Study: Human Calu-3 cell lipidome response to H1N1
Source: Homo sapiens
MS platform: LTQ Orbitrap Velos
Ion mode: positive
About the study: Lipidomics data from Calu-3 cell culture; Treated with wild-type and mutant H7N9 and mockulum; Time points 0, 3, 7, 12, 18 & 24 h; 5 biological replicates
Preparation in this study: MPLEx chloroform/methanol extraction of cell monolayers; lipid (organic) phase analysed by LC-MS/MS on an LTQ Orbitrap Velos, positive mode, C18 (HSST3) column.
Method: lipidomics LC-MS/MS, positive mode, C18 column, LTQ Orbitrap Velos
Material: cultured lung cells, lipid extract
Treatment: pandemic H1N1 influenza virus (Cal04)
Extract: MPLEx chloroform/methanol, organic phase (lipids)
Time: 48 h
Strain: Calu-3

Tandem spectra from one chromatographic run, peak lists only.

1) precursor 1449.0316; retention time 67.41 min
[575.319 13, 654.170 11, 669.885 14, 734.213 16, 847.457 67, 848.547 62, 849.315 21, 855.507 29, 871.686 16, 873.651 100, 874.519 30, 875.590 23, 876.255 11, 900.587 21, 901.476 12, 997.703 17, 1217.017 12, 1276.976 26, 1378.621 14, 1389.147 11, 1390.132 23, 1430.213 13]

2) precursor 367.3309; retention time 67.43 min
[131.073 31, 133.108 51, 145.141 85, 147.091 97, 159.058 93, 161.100 45, 173.080 67, 187.186 28, 199.082 36, 213.152 50, 219.168 95, 227.231 49, 241.157 100, 247.268 39, 255.202 60, 269.279 30, 271.302 32, 273.312 33, 297.369 28, 301.300 38, 311.236 55, 349.295 46]

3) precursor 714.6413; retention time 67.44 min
[95.084 46, 96.088 17, 97.100 15, 109.100 45, 123.115 15, 127.110 20, 137.131 12, 184.071 12, 239.233 15, 308.290 11, 439.372 30, 440.375 100, 441.378 92, 467.403 14, 468.406 33, 469.408 38, 496.436 18, 497.439 30, 524.466 17, 525.469 31, 552.500 18, 553.500 47]

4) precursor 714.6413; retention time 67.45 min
[411.287 2, 412.412 5, 413.351 6, 439.404 34, 440.431 100, 441.375 91, 442.026 4, 467.508 15, 468.461 42, 469.458 47, 495.495 6, 496.480 28, 497.461 30, 523.550 6, 524.524 33, 525.498 45, 551.554 13, 552.521 34, 553.528 81, 655.619 5, 696.716 10, 697.645 5]

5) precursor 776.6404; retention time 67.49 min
[184.010 100, 314.155 5, 359.258 5, 478.311 10, 521.622 4, 538.475 6, 548.474 13, 554.504 5, 577.710 5, 603.548 9, 652.721 9, 653.586 11, 712.081 2, 721.576 5, 730.420 2, 733.651 17, 736.354 4, 751.230 6, 758.460 19, 759.823 6]

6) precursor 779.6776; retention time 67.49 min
[97.034 4, 97.856 4, 178.036 4, 184.070 100, 185.074 37, 186.075 25, 207.965 5, 618.522 5, 655.609 15]

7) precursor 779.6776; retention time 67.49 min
[304.292 8, 309.031 35, 393.384 15, 395.325 17, 419.210 14, 455.499 35, 469.207 28, 485.432 13, 509.420 30, 523.508 15, 580.683 23, 633.487 28, 654.728 34, 655.779 100, 723.608 33, 740.244 11, 747.686 32, 748.603 18, 751.579 40, 756.522 14, 761.673 54, 770.023 34]

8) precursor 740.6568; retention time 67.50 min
[95.085 11, 127.110 10, 146.979 11, 266.253 10, 439.373 38, 440.375 89, 441.378 84, 465.387 18, 466.390 71, 467.394 66, 468.405 20, 469.408 20, 494.419 23, 495.424 23, 522.450 12, 523.458 13, 550.482 20, 551.484 38, 577.511 10, 578.514 38, 579.517 100, 681.474 30]

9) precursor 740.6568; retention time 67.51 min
[439.449 36, 440.414 80, 441.394 67, 465.422 17, 466.438 48, 467.440 52, 468.436 20, 469.459 20, 493.580 5, 494.478 16, 495.454 19, 522.578 8, 523.492 12, 549.520 5, 550.553 22, 551.540 32, 577.557 11, 578.573 50, 579.563 100, 681.603 6, 722.850 9, 723.668 32]

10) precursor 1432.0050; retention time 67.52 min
[578.683 21, 579.616 25, 580.687 14, 761.190 10, 851.713 17, 852.697 47, 853.588 100, 854.651 73, 855.504 30, 878.938 6, 1008.090 6, 1088.940 5, 1130.827 9, 1164.850 7, 1356.063 7, 1357.505 6, 1371.226 5, 1374.418 7, 1388.531 7, 1401.477 8, 1414.369 9, 1415.191 14]

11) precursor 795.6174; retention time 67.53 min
[197.086 100, 447.320 13, 487.487 11, 509.434 20, 511.480 12, 529.608 12, 535.488 14, 543.568 23, 585.647 16, 599.606 37, 611.689 30, 615.813 17, 645.661 27, 685.707 18, 711.815 12, 713.769 20, 736.661 28, 739.708 15, 763.681 29, 764.762 12, 767.732 13, 777.884 20]

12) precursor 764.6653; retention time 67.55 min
[437.377 1, 465.413 100, 466.098 3, 467.427 3, 493.458 36, 495.543 2, 519.447 5, 521.490 5, 547.506 10, 575.546 31, 603.552 50, 729.697 1, 747.624 24]

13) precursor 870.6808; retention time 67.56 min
[183.965 100, 465.443 17, 494.462 10, 550.418 36, 557.652 12, 573.340 13, 585.348 14, 586.324 24, 588.351 18, 589.483 15, 614.449 9, 615.655 36, 627.783 20, 718.765 19, 724.822 22, 746.646 47, 782.694 12, 811.625 47, 835.258 47, 851.868 52, 852.948 37, 853.695 25]

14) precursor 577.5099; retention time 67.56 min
[93.069 9, 95.084 80, 97.100 36, 99.079 3, 107.084 9, 109.100 61, 111.079 3, 111.115 17, 121.099 30, 123.115 29, 125.131 4, 135.115 32, 137.130 13, 149.130 16, 151.146 7, 153.125 4, 163.146 6, 165.161 7, 239.233 17, 247.238 13, 265.248 25, 577.510 100]

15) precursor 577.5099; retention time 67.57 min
[121.033 2, 123.032 6, 135.083 8, 137.071 4, 149.184 6, 151.105 4, 165.113 3, 209.224 2, 219.104 2, 221.201 5, 237.212 4, 239.208 51, 247.222 19, 265.192 100, 266.120 6, 297.227 3, 303.231 2, 311.350 3, 313.321 15, 321.289 24, 503.556 14, 521.607 5]

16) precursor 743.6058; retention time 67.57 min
[95.084 2, 109.100 2, 127.110 2, 184.070 9, 239.055 1, 239.233 2, 253.034 1, 265.249 2, 271.044 1, 439.371 12, 461.353 10, 465.387 10, 467.402 2, 487.368 9, 489.385 2, 493.417 1, 515.398 1, 549.479 3, 571.460 2, 577.510 13, 599.491 10, 743.604 100]

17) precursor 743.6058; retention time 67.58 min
[184.042 4, 439.415 9, 461.427 67, 462.419 13, 465.456 7, 473.390 3, 487.441 62, 488.443 12, 489.446 12, 515.482 11, 543.503 6, 549.637 3, 571.550 18, 572.503 5, 577.618 17, 578.584 5, 599.544 100, 600.586 25, 602.617 3, 683.528 12, 684.565 6, 725.798 6]

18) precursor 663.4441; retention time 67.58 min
[95.084 9, 97.100 3, 109.100 5, 111.115 2, 123.115 3, 266.280 13, 267.284 2, 284.291 17, 285.294 3, 294.311 5, 312.322 6, 313.326 1, 368.383 8, 369.388 2, 383.136 7, 396.414 30, 397.418 8, 439.197 39, 495.259 100, 551.320 19, 644.660 7, 645.664 4]

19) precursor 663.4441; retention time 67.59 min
[551.366 15, 607.406 100, 608.078 3, 645.679 2]

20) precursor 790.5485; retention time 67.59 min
[184.036 66, 250.242 22, 340.022 19, 424.387 11, 506.313 13, 521.621 24, 533.524 20, 536.565 18, 554.823 15, 592.253 24, 604.516 12, 605.742 25, 662.668 21, 688.809 12, 726.688 33, 731.479 100, 732.612 16, 734.528 86, 757.685 35, 760.595 10, 764.464 32, 772.801 59]

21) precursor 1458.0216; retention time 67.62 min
[578.597 30, 580.724 24, 605.704 23, 837.620 24, 851.187 38, 852.408 73, 853.308 72, 854.545 40, 855.569 18, 863.394 20, 879.328 100, 880.601 79, 1129.527 21, 1270.414 18, 1339.934 18, 1370.494 21, 1385.997 19, 1398.352 18, 1422.728 35, 1426.841 40, 1439.625 39, 1440.250 24]

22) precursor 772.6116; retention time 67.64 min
[166.120 5, 184.092 100, 269.326 10, 287.230 12, 309.081 4, 350.033 5, 351.287 4, 467.459 4, 481.451 4, 489.444 4, 515.546 5, 516.455 12, 553.619 7, 628.418 7, 646.870 8, 656.923 7, 712.132 5, 712.942 5, 714.714 10, 727.677 4, 754.677 27, 764.121 4]

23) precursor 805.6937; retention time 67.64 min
[103.090 2, 111.120 2, 124.998 2, 146.980 7, 157.028 2, 164.003 2, 184.070 100, 185.074 31, 186.075 27, 187.079 5, 188.081 2, 207.964 2, 270.304 2, 288.969 2, 301.038 2, 469.119 2, 512.810 2, 538.344 2, 604.021 2, 623.494 5, 661.628 2, 682.636 14]

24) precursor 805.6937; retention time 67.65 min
[184.049 20, 186.039 28, 496.210 20, 521.432 18, 527.480 23, 542.957 17, 550.673 19, 578.654 34, 596.444 18, 626.563 17, 649.617 26, 663.885 18, 682.841 76, 683.760 23, 709.740 37, 746.598 41, 747.539 98, 763.744 28, 764.803 21, 771.794 21, 788.994 100, 790.438 24]

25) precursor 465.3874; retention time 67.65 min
[93.069 20, 95.084 87, 97.063 5, 97.100 42, 107.084 21, 109.100 100, 111.079 6, 111.115 16, 121.099 56, 123.115 17, 127.110 70, 135.115 47, 137.130 7, 139.110 6, 149.130 18, 151.145 4, 153.125 5, 155.140 5, 163.146 7, 247.238 8, 265.249 9, 465.385 16]

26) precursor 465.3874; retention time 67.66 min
[121.127 2, 123.084 4, 127.064 26, 135.093 14, 137.175 2, 149.123 6, 151.165 7, 155.200 4, 167.173 2, 177.210 2, 201.144 10, 210.992 2, 219.280 3, 229.206 3, 237.283 8, 247.240 16, 248.180 2, 265.230 100, 266.265 4, 321.362 15, 447.515 3, 448.407 2]

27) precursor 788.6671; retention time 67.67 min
[184.015 100, 185.009 16, 391.465 20, 393.292 20, 458.378 19, 467.417 92, 476.387 18, 504.322 39, 506.261 29, 531.477 28, 533.383 15, 535.415 33, 571.138 16, 573.675 30, 593.638 24, 600.093 42, 607.519 34, 644.817 16, 691.272 26, 746.840 24, 770.636 49, 771.556 31]

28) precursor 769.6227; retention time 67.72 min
[95.084 30, 97.100 12, 109.100 26, 111.115 9, 121.099 16, 123.115 6, 127.110 20, 135.115 15, 146.980 9, 149.130 7, 184.070 76, 185.074 8, 265.249 16, 465.387 76, 467.402 8, 487.368 32, 491.402 5, 493.415 7, 575.493 9, 603.525 24, 625.506 12, 769.620 100]

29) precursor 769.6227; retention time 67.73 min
[184.064 4, 465.447 9, 487.374 100, 488.519 2, 489.382 12, 493.462 2, 513.452 13, 515.479 10, 541.434 5, 543.473 3, 569.497 6, 575.704 3, 597.540 22, 603.608 9, 625.551 64, 628.550 4, 709.571 3, 710.583 28, 751.743 5]

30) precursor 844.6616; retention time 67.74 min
[184.105 89, 516.552 15, 559.298 22, 587.659 30, 590.945 33, 593.388 100, 633.455 32, 635.541 17, 645.560 31, 647.469 26, 648.513 33, 650.478 18, 657.642 16, 659.811 20, 698.874 37, 703.467 18, 720.692 21, 785.604 49, 788.918 26, 791.080 21, 825.881 31, 826.776 60]

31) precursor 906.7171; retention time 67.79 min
[184.056 83, 283.309 23, 310.287 5, 311.301 5, 355.175 7, 429.107 12, 592.630 12, 649.541 9, 655.383 5, 723.758 12, 765.762 17, 783.929 5, 824.856 6, 846.652 11, 847.714 100, 848.774 13, 863.368 8, 863.975 13, 888.076 9, 888.927 12, 897.417 5, 898.158 5]

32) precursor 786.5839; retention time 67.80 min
[184.030 10, 264.199 43, 265.271 32, 266.264 9, 274.167 3, 453.473 2, 476.517 4, 502.552 31, 503.597 100, 529.425 7, 530.674 2, 534.300 9, 580.522 2, 640.890 3, 692.400 2, 702.826 3, 711.951 2, 728.821 4, 749.403 9, 753.199 3, 769.025 19, 769.912 9]

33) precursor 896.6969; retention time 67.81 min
[183.986 100, 207.975 9, 319.258 10, 321.174 7, 464.540 10, 490.474 18, 492.487 24, 498.816 8, 568.767 10, 585.458 10, 614.493 22, 617.494 12, 629.742 10, 639.587 19, 640.515 26, 668.981 11, 713.762 14, 810.151 10, 836.982 17, 837.695 17, 878.097 28, 879.195 37]

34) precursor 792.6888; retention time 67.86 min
[492.574 11, 493.399 21, 494.587 11, 495.575 16, 508.533 10, 521.167 10, 536.603 35, 602.555 20, 603.551 52, 605.678 8, 612.639 16, 631.699 10, 646.685 30, 651.529 10, 668.709 35, 733.554 9, 757.885 13, 762.699 10, 774.448 10, 775.763 81, 776.850 8, 792.694 100]

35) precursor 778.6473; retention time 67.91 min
[183.986 5, 185.027 4, 186.098 6, 246.120 3, 387.262 3, 402.991 4, 454.341 5, 481.343 5, 494.676 6, 497.499 7, 523.486 7, 536.873 7, 566.721 4, 654.795 83, 666.815 5, 678.646 6, 681.443 3, 751.572 8, 760.743 34, 769.611 5, 774.364 6, 778.651 100]

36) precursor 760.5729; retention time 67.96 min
[184.007 100, 184.882 1, 496.319 2, 504.174 2, 547.387 1, 619.706 3, 742.129 1, 742.906 3]

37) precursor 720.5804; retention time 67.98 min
[183.982 100, 184.963 3, 437.348 1, 463.406 3, 469.278 3, 482.464 2, 579.671 3, 580.522 1, 594.436 3, 595.342 25, 600.771 1, 660.426 1, 661.554 1, 702.732 5, 703.640 5]

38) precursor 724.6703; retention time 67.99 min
[91.053 10, 93.069 9, 95.084 21, 105.068 10, 107.084 11, 109.100 10, 119.084 14, 120.964 13, 121.100 12, 129.053 9, 135.115 9, 164.006 17, 203.177 20, 266.280 24, 269.222 8, 294.311 8, 312.321 14, 340.355 9, 361.269 100, 364.256 36, 681.477 10, 706.697 76]

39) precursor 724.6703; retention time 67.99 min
[313.216 50, 339.240 11, 361.256 20, 364.210 91, 365.361 4, 386.262 6, 423.421 3, 425.412 8, 451.351 65, 583.623 5, 627.673 4, 665.257 4, 666.526 35, 667.352 5, 681.543 11, 682.568 16, 689.002 10, 689.724 78, 706.731 100, 707.660 61, 708.615 5, 716.382 3]

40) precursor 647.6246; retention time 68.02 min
[95.084 29, 97.100 100, 107.084 2, 109.100 21, 111.115 58, 121.099 5, 123.115 13, 125.131 15, 135.115 5, 137.130 6, 139.146 3, 149.130 2, 151.146 3, 239.233 7, 257.244 2, 297.274 7, 347.171 3, 373.379 3, 391.387 4, 441.285 9, 591.390 2, 647.623 19]

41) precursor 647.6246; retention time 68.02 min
[135.052 2, 137.115 2, 149.075 2, 151.087 2, 163.096 2, 165.168 2, 177.164 2, 191.152 3, 205.200 2, 219.239 3, 233.255 4, 239.262 2, 247.243 2, 261.239 3, 279.251 2, 297.255 4, 303.371 3, 307.297 1, 317.394 2, 373.397 49, 391.398 100, 441.360 1]

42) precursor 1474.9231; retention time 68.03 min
[575.452 4, 577.779 4, 599.468 8, 601.561 27, 602.607 4, 603.639 11, 855.412 4, 857.554 9, 873.592 15, 874.466 13, 875.532 100, 876.954 8, 877.703 16, 878.615 5, 883.810 8, 899.637 20, 950.519 4, 1193.735 3, 1413.378 5, 1439.256 6, 1445.340 6, 1457.085 3]

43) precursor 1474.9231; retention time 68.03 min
[337.247 33, 365.030 19, 575.575 24, 599.474 25, 603.779 29, 717.321 19, 724.493 22, 871.688 25, 873.506 84, 874.625 100, 875.425 31, 876.825 56, 897.392 41, 944.156 33, 1301.228 28, 1414.428 37, 1415.500 45, 1418.626 30, 1438.936 38, 1456.463 20, 1457.163 31, 1474.936 61]

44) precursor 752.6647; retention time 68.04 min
[93.069 13, 95.084 100, 97.100 34, 107.084 11, 109.100 63, 111.115 16, 121.099 33, 123.115 35, 135.115 29, 137.130 16, 141.125 17, 149.130 14, 151.146 8, 155.141 9, 265.249 9, 453.387 32, 467.402 13, 479.402 23, 481.417 9, 507.433 11, 563.494 10, 577.508 11]

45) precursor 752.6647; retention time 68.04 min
[392.259 35, 439.363 22, 453.371 100, 467.497 59, 479.456 66, 480.271 19, 481.504 58, 493.574 19, 495.561 30, 507.523 30, 521.525 15, 535.551 31, 549.686 34, 563.521 57, 577.540 71, 591.585 31, 655.618 21, 694.583 15, 710.526 40, 734.780 17, 735.726 52, 736.650 45]

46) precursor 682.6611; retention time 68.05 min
[255.135 10, 264.236 6, 283.258 6, 297.257 10, 309.226 7, 311.325 16, 367.343 6, 383.384 9, 497.481 7, 502.548 8, 537.509 6, 596.506 8, 622.195 7, 623.424 9, 626.918 8, 629.173 10, 646.924 14, 648.670 6, 654.802 8, 664.623 85, 665.481 100, 666.474 17]

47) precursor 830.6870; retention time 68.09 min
[184.020 100, 185.099 15, 272.252 4, 463.458 4, 496.294 4, 509.444 4, 574.464 10, 575.424 7, 577.464 14, 578.270 9, 589.163 9, 633.703 7, 690.080 13, 714.211 11, 726.730 7, 743.789 5, 767.715 5, 771.099 10, 801.702 5, 802.810 5, 805.199 4, 812.927 14]

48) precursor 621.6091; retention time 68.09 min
[95.084 80, 97.100 53, 99.115 28, 109.100 57, 111.115 30, 113.131 17, 123.115 35, 125.131 9, 127.146 13, 137.130 20, 141.161 6, 151.145 8, 239.233 33, 257.244 9, 279.114 4, 295.296 6, 297.274 25, 353.336 12, 356.906 5, 381.364 8, 433.145 11, 621.607 100]

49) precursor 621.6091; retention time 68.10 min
[113.099 16, 141.057 23, 155.174 37, 169.143 43, 183.149 31, 197.192 26, 211.267 35, 225.182 36, 239.210 48, 253.256 41, 263.152 17, 281.275 65, 291.308 19, 297.260 35, 309.258 100, 347.361 58, 353.389 23, 365.347 68, 381.387 34, 565.289 25, 603.464 39, 604.531 20]

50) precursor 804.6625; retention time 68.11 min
[183.995 100, 185.015 19, 186.071 4, 265.279 3, 413.343 3, 473.346 3, 495.456 3, 505.573 8, 507.489 3, 522.649 21, 540.694 7, 573.890 5, 611.103 3, 621.673 4, 741.618 3, 745.595 4, 761.801 7, 773.306 3, 775.632 6, 781.281 5, 786.843 26, 787.729 10]

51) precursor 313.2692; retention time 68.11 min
[91.053 1, 95.084 20, 97.100 7, 101.058 1, 103.074 3, 109.100 14, 111.115 2, 117.089 2, 123.115 6, 125.131 1, 131.105 1, 137.130 3, 145.120 1, 151.146 1, 165.162 1, 173.151 1, 187.167 1, 201.180 1, 221.223 1, 239.233 5, 257.243 16, 313.269 100]

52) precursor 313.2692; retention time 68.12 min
[69.067 4, 81.103 12, 95.055 20, 97.113 9, 103.140 3, 109.083 29, 111.129 4, 123.035 19, 137.039 14, 139.180 4, 151.189 6, 165.152 6, 183.219 4, 187.161 3, 201.189 3, 221.229 12, 239.248 84, 253.210 3, 257.239 100, 267.173 4, 295.283 9, 296.146 3]

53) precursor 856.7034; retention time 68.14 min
[183.964 100, 185.030 9, 185.981 2, 411.364 1, 425.370 4, 427.389 2, 441.351 2, 509.429 2, 523.498 2, 537.508 12, 551.632 2, 565.585 2, 592.638 4, 599.926 1, 601.658 1, 655.647 1, 684.694 1, 715.727 6, 797.807 2, 838.315 4, 839.273 3, 847.125 1]

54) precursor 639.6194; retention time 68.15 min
[233.116 9, 283.321 46, 311.298 9, 312.208 20, 313.326 11, 352.031 9, 360.271 17, 388.295 13, 411.142 7, 451.710 22, 496.387 12, 528.358 8, 538.502 14, 566.916 14, 580.478 13, 582.477 15, 583.241 100, 596.388 28, 609.322 19, 621.648 40, 622.632 69, 623.451 9]

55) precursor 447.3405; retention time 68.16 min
[99.119 6, 141.111 58, 148.969 3, 237.179 3, 258.187 3, 265.002 5, 288.001 4, 289.153 100, 291.189 3, 307.143 29, 315.346 3, 371.333 3, 374.274 2, 387.274 4, 389.202 4, 405.275 7, 418.020 3, 419.318 4, 429.349 31, 430.154 6, 431.095 12, 439.306 4]

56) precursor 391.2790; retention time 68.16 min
[97.112 22, 133.079 21, 175.080 13, 195.198 56, 221.193 14, 233.264 10, 264.991 48, 275.323 21, 285.212 21, 291.351 10, 331.851 21, 347.332 15, 373.318 100, 373.991 23]

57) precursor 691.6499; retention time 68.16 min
[93.069 14, 95.084 100, 96.088 7, 97.100 100, 98.103 7, 99.079 5, 107.084 16, 109.100 65, 110.103 6, 111.115 51, 121.099 41, 123.115 31, 125.131 9, 135.115 33, 137.130 13, 149.130 18, 165.162 6, 184.070 34, 247.238 14, 265.248 19, 339.283 18, 691.647 9]

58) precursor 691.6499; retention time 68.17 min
[247.241 1, 265.278 3, 283.325 3, 339.290 32, 351.350 2, 391.377 2, 599.672 2, 617.719 2, 673.684 100, 674.490 4]

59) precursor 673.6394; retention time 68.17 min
[93.069 3, 95.084 31, 97.100 100, 107.084 4, 109.100 24, 111.115 59, 121.099 12, 123.115 12, 125.131 16, 135.115 11, 137.130 4, 149.130 5, 151.146 4, 163.146 3, 165.161 2, 177.161 2, 247.238 6, 265.248 10, 323.289 6, 373.377 3, 391.387 4, 673.638 20]

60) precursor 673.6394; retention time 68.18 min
[151.090 3, 165.145 3, 177.147 3, 191.099 3, 193.121 3, 219.161 3, 221.162 2, 233.188 3, 247.201 4, 261.322 5, 265.315 4, 275.327 3, 279.347 3, 289.363 3, 321.304 4, 323.288 6, 363.409 3, 373.393 51, 391.373 100, 417.510 5, 655.794 18, 656.770 3]

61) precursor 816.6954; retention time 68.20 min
[184.004 100, 185.068 4, 493.539 5, 517.492 5, 519.580 7, 521.615 14, 543.606 3, 545.578 8, 547.581 4, 571.532 5, 573.524 5, 575.661 4, 586.620 5, 599.583 5, 601.666 4, 631.638 2, 675.696 4, 693.519 3, 757.617 4, 781.806 5, 798.717 12, 799.829 45]

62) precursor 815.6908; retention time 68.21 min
[183.992 100, 253.159 18, 424.863 8, 461.355 6, 525.879 5, 533.524 7, 563.697 10, 577.370 6, 585.542 64, 614.932 7, 630.944 6, 703.624 16, 713.246 6, 717.739 11, 745.970 5, 758.298 5, 759.734 6, 772.596 5, 773.901 9, 784.815 5, 797.722 35, 798.642 12]

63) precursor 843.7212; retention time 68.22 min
[184.058 68, 247.264 23, 434.258 17, 461.273 73, 464.319 17, 515.728 15, 545.413 41, 561.649 17, 573.594 18, 578.547 25, 587.635 100, 588.537 17, 691.594 18, 697.688 36, 719.785 77, 743.585 15, 785.022 26, 787.274 30, 788.448 34, 816.879 18, 825.327 44, 825.964 40]
